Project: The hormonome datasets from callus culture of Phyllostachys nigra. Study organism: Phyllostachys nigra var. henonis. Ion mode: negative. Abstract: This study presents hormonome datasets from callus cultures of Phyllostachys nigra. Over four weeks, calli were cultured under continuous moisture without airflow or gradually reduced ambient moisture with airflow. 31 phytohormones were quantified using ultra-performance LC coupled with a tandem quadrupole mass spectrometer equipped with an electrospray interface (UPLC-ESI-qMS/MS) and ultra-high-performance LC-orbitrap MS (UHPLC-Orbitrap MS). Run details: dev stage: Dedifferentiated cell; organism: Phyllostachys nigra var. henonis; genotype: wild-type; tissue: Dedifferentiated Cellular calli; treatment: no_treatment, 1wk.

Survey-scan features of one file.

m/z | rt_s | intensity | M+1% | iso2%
179.035 | 606 | 1.6e5 | - | -
179.048 | 607 | 6.4e4 | - | -
179.010 | 615 | 1.2e4 | - | -
179.048 | 617 | 2.5e3 | - | -
179.119 | 618 | 1.4e4 | - | -
174.097 | 620 | 3.3e3 | - | -
179.048 | 620 | 2.4e3 | - | -
179.083 | 620 | 8.8e2 | - | -
178.999 | 623 | 4.3e3 | - | -
174.020 | 623 | 1.5e3 | - | -
174.122 | 624 | 7.0e3 | - | -
174.049 | 625 | 1.5e3 | - | -
179.072 | 627 | 4.3e4 | - | -
173.995 | 627 | 9.2e2 | - | -
179.030 | 630 | 6.7e2 | - | -
179.079 | 635 | 4.0e3 | - | -
179.088 | 637 | 8.4e5 | - | -
174.085 | 639 | 5.5e4 | - | -
174.049 | 641 | 1.5e3 | - | -
179.108 | 641 | 1.2e3 | - | -
174.110 | 643 | 1.8e3 | - | -
174.056 | 645 | 7.6e3 | - | -
179.066 | 645 | 5.0e2 | - | -
173.995 | 646 | 1.1e3 | - | -
179.021 | 652 | 1.1e3 | - | -
178.943 | 652 | 7.8e2 | - | -
173.926 | 652 | 5.1e2 | - | -
179.056 | 653 | 4.6e3 | - | -
174.020 | 654 | 1.6e3 | - | -
179.062 | 659 | 1.8e3 | - | -
174.049 | 660 | 1.2e3 | - | -
174.110 | 661 | 2.8e3 | - | -
179.071 | 662 | 4.7e5 | - | -
174.122 | 663 | 1.8e4 | - | -
179.081 | 663 | 2.2e3 | - | -
178.994 | 666 | 4.3e3 | - | -
174.085 | 666 | 2.4e4 | - | -
179.062 | 667 | 1.5e3 | - | -
174.077 | 670 | 3.8e3 | - | -
174.041 | 671 | 2.0e3 | - | -
179.062 | 672 | 2.7e3 | - | -
174.122 | 673 | 2.1e4 | - | -
179.071 | 674 | 4.2e5 | - | -
178.978 | 675 | 2.4e4 | - | -
179.082 | 677 | 1.4e3 | - | -
179.026 | 682 | 3.6e3 | - | -
174.077 | 684 | 1.1e3 | - | -
179.035 | 684 | 1.0e6 | - | -
174.041 | 684 | 1.6e3 | - | -
173.995 | 684 | 1.2e3 | - | -
179.108 | 687 | 1.5e3 | - | -
174.049 | 689 | 1.1e3 | - | -
263.035 | 692 | 3.9e3 | - | -
269.123 | 692 | 2.4e3 | - | -
269.060 | 694 | 3.0e3 | - | -
263.093 | 700 | 3.1e4 | - | -
269.249 | 701 | 1.7e3 | - | -
269.123 | 704 | 2.0e3 | - | -
269.115 | 705 | 2.3e3 | - | -
263.069 | 706 | 2.2e3 | - | -
263.104 | 707 | 8.8e3 | - | -
263.041 | 707 | 1.5e3 | - | -
262.935 | 708 | 1.2e3 | - | -
263.140 | 709 | 2.8e3 | - | -
269.059 | 710 | 3.4e3 | - | -
269.046 | 710 | 1.2e3 | - | -
262.935 | 712 | 1.6e3 | - | -
263.042 | 715 | 1.0e3 | - | -
269.115 | 718 | 1.6e3 | - | -
269.006 | 719 | 1.2e3 | - | -
269.212 | 721 | 6.3e3 | - | -
269.249 | 721 | 1.4e3 | - | -
263.140 | 722 | 1.4e3 | - | -
262.935 | 724 | 1.3e3 | - | -
269.167 | 724 | 1.2e4 | - | -
263.139 | 726 | 1.1e3 | - | -
269.067 | 727 | 2.7e3 | - | -
262.994 | 727 | 7.8e2 | - | -
269.094 | 728 | 4.5e3 | - | -
269.115 | 728 | 4.5e3 | - | -
263.129 | 729 | 8.7e4 | - | -
263.113 | 731 | 4.8e3 | - | -
269.103 | 732 | 3.0e5 | - | -
269.176 | 737 | 1.8e4 | - | -
269.022 | 739 | 2.8e3 | - | -
269.067 | 739 | 2.1e3 | - | -
269.006 | 740 | 1.3e3 | - | -
269.123 | 740 | 3.0e3 | - | -
263.150 | 740 | 3.5e4 | - | -
269.059 | 742 | 2.9e3 | - | -
263.035 | 744 | 2.6e3 | - | -
269.093 | 744 | 2.2e4 | - | -
269.159 | 746 | 6.5e3 | - | -
269.046 | 746 | 4.8e3 | - | -
263.104 | 748 | 8.0e5 | - | -
268.980 | 748 | 1.7e3 | - | -
269.249 | 749 | 1.2e3 | - | -
269.151 | 749 | 4.1e3 | - | -
263.140 | 750 | 3.3e3 | - | -
269.123 | 750 | 1.4e3 | - | -
